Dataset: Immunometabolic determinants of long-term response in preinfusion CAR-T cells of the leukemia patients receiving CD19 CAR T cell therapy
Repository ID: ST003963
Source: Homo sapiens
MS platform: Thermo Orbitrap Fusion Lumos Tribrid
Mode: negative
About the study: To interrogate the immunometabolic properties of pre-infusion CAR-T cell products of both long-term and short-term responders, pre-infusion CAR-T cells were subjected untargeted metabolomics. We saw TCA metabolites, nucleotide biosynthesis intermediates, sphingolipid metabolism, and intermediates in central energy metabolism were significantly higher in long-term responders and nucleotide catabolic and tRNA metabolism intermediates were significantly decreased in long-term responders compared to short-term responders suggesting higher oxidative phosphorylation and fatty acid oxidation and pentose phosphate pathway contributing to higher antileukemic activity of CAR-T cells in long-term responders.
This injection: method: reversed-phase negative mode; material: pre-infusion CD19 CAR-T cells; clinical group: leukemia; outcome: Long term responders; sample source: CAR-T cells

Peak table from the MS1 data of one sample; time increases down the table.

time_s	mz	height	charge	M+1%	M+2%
2	481.7929	2.9e5	-	-	-
2	262.8585	2.5e5	-	-	-
2	672.6554	2.4e5	1	31	33
2	202.0594	2.3e5	-	-	-
2	421.7975	2.2e5	1	17	-
2	321.8725	2.1e5	1	15	-
2	306.8689	1.9e5	-	-	-
2	325.8543	1.6e5	-	-	-
2	558.7165	1.6e5	1	18	-
2	349.8674	1.5e5	1	16	-
2	622.7073	1.4e5	-	-	-
2	486.7866	1.3e5	1	17	30
2	499.7811	1.1e5	-	-	-
2	202.1054	1.0e5	-	-	-
2	698.6548	9.9e4	-	-	-
2	699.6512	8.8e4	-	-	-
2	667.6537	8.1e4	1	45	63
2	201.3519	7.8e4	-	-	-
2	304.8568	7.8e4	-	-	-
2	202.8093	7.7e4	-	-	-
2	670.6584	7.3e4	-	-	-
2	571.7103	7.2e4	1	41	-
2	628.7208	6.8e4	-	-	-
2	264.8742	6.4e4	-	-	-
2	279.8613	5.8e4	-	-	-
2	704.6479	5.8e4	-	-	-
2	425.7794	5.2e4	-	-	-
2	771.5803	5.1e4	-	-	-
2	551.7264	4.9e4	-	-	-
2	774.5814	4.6e4	-	-	-
2	218.8686	4.6e4	-	-	-
2	770.5843	4.6e4	-	-	-
2	351.8538	4.5e4	-	-	-
2	626.6487	4.2e4	-	-	-
3	188.9335	3.2e5	-	-	-
3	143.9392	2.9e5	-	-	-
3	700.6506	2.8e5	1	28	36
3	232.9028	2.2e5	-	-	-
3	340.8360	2.1e5	1	14	-
3	144.9435	1.9e5	-	-	-
3	406.7938	1.8e5	1	39	-
3	160.9182	1.6e5	-	-	-
3	191.9241	1.4e5	-	-	-
3	280.8692	1.4e5	-	-	-
3	179.9366	1.3e5	-	-	-
3	386.8417	1.2e5	1	14	-
3	772.5805	1.1e5	-	-	-
3	334.8438	1.0e5	-	-	-
3	479.7911	9.6e4	-	-	-
3	918.5115	9.5e4	-	-	-
3	259.8623	9.1e4	-	-	-
3	486.7663	9.1e4	-	-	-
3	292.8693	8.4e4	-	-	-
3	671.6493	8.4e4	-	-	-
3	472.7610	8.3e4	-	-	-
3	231.8949	7.9e4	-	-	-
3	544.6912	7.1e4	1	21	54
3	196.8952	7.1e4	-	-	-
3	208.9839	7.0e4	-	-	-
3	298.8353	6.3e4	-	-	-
3	332.8279	5.8e4	-	-	-
3	393.9849	5.7e4	-	-	-
3	567.7275	5.6e4	-	-	-
3	106.9438	5.6e4	-	-	-
3	405.7896	5.1e4	-	-	-
3	331.8642	4.9e4	-	-	-
3	191.9289	4.9e4	-	-	-
3	227.9828	4.9e4	-	-	-
3	398.7603	4.9e4	-	-	-
3	260.8630	4.7e4	-	-	-
3	768.6377	4.3e4	-	-	-
3	326.8304	2.7e5	1	10	38
3	201.6832	1.1e5	-	-	-
3	202.4727	9.0e4	-	-	-
3	115.0402	6.9e4	-	-	-
3	322.8985	6.5e4	-	-	-
3	376.8176	6.4e4	-	-	-
3	185.9137	5.6e4	-	-	-
3	129.0559	5.3e4	-	-	-
3	105.9360	5.0e4	-	-	-
3	331.8202	4.8e4	-	-	-
4	127.0151	1.8e5	-	-	-
4	141.0307	7.3e4	-	-	-
4	466.8150	6.0e4	-	-	-
4	114.0198	6.0e4	-	-	-
4	154.0149	5.2e4	-	-	-
4	147.9392	5.2e4	-	-	-
4	311.9751	4.3e4	-	-	-
4	117.0558	4.2e4	-	-	-
5	126.9052	1.7e5	-	-	-
5	135.0450	7.9e4	-	-	-
5	121.0296	1.1e5	-	-	-
6	137.0358	6.3e4	-	-	-
6	152.0356	5.1e4	-	-	-
6	166.0511	4.8e4	-	-	-
7	138.0198	6.7e4	-	-	-
8	112.9994	3.3e5	-	-	-
8	202.0611	1.2e5	-	-	-
8	137.0245	6.3e4	-	-	-
8	149.0246	6.2e4	-	-	-
8	123.0089	5.5e4	-	-	-
9	126.9052	2.6e5	-	-	-
9	135.0507	9.4e4	-	-	-
9	113.0245	7.5e4	-	-	-
9	132.8680	2.4e5	-	-	-
10	117.9288	1.5e5	-	-	-
10	112.0154	4.3e4	-	-	-
11	126.9052	2.9e5	-	-	-
11	111.0201	1.3e5	-	-	-
11	138.9070	4.7e4	-	-	-
12	180.9000	2.6e5	-	-	-
12	202.0962	2.0e5	-	-	-
12	202.0993	1.9e5	-	-	-
12	202.4740	1.5e5	-	-	-
12	136.9100	1.4e5	-	-	-
12	201.6820	1.3e5	-	-	-
12	202.1024	1.0e5	-	-	-
12	202.0535	9.5e4	-	-	-
12	131.0351	9.3e4	-	-	-
12	808.3125	8.8e4	-	-	-
12	182.8970	8.5e4	-	-	-
12	170.8712	5.7e4	-	-	-
12	201.0722	5.5e4	-	-	-
13	132.8680	3.2e5	-	-	-
13	599.7175	1.9e5	-	-	-
13	521.7741	1.5e5	1	14	25
13	451.7916	9.6e4	-	-	-
13	656.7157	7.1e4	1	33	26
13	494.7902	6.5e4	1	29	-
13	615.7118	6.5e4	1	25	-
13	452.7903	6.4e4	-	-	-
13	667.7054	5.7e4	-	-	-
13	443.7580	5.2e4	-	-	-
13	115.0150	4.7e4	-	-	-
13	611.7177	4.6e4	-	-	-
13	126.8812	4.5e4	-	-	-
13	644.7150	4.5e4	-	-	-
13	128.0103	4.4e4	-	-	-
13	420.7897	4.3e4	-	-	-
13	305.8612	1.5e5	-	-	-
13	290.8539	1.1e5	1	13	-
13	375.8437	1.0e5	-	-	-
13	297.8275	9.2e4	-	-	-
13	496.7892	7.8e4	-	-	-
13	263.8663	7.4e4	-	-	-
13	601.7180	7.3e4	1	24	33
13	570.7146	6.8e4	1	20	-
13	137.0358	6.8e4	-	-	-
13	466.7945	5.6e4	-	-	-
14	117.9288	2.6e5	-	-	-
14	134.8655	3.3e5	-	-	-
14	136.8631	1.0e5	-	-	-
15	202.0612	2.1e5	-	-	-
15	202.0438	7.9e4	-	-	-
17	159.0665	5.1e4	-	-	-
17	126.9052	2.6e5	-	-	-
17	128.0355	1.1e5	-	-	-
17	121.0445	9.9e4	-	-	-
17	129.0195	8.3e4	-	-	-
18	201.6855	1.1e5	-	-	-
18	117.0194	9.9e4	-	-	-
18	202.1023	7.8e4	-	-	-
20	202.0544	6.4e4	-	-	-
21	123.9466	2.5e5	-	-	-
21	118.9270	1.0e5	-	-	-
22	202.4727	1.2e5	-	-	-
22	125.8733	1.0e5	-	-	-
22	202.0745	4.3e4	-	-	-
22	132.8680	1.4e5	-	-	-
23	202.0582	1.8e5	-	-	-
23	202.0962	1.6e5	-	-	-
23	201.6840	1.2e5	-	-	-
23	122.0249	9.9e4	-	-	-
23	207.0505	4.9e4	-	-	-
23	202.8094	4.5e4	-	-	-
23	201.3522	4.4e4	-	-	-
23	201.0715	4.4e4	-	-	-
24	202.0994	1.6e5	-	-	-
24	202.0550	1.6e5	-	-	-
24	202.0448	8.0e4	-	-	-
25	123.9466	2.4e5	-	-	-
25	157.8632	1.1e5	-	-	-
25	135.0507	9.7e4	-	-	-
25	407.7815	9.2e4	-	-	-
25	137.8992	8.2e4	-	-	-
25	136.9099	7.4e4	-	-	-
25	122.8943	7.2e4	-	-	-
25	159.8603	6.4e4	-	-	-
25	160.8929	6.1e4	-	-	-
25	156.8950	5.7e4	-	-	-
25	229.8745	4.3e4	-	-	-
26	202.4760	7.5e4	-	-	-
27	227.8944	2.7e5	-	-	-
27	217.8655	2.6e5	-	-	-
27	135.9021	2.5e5	-	-	-
27	197.9034	2.4e5	-	-	-
27	252.9163	1.9e5	-	-	-
27	114.9342	1.8e5	-	-	-
27	125.8733	1.5e5	-	-	-
27	127.8704	9.6e4	-	-	-
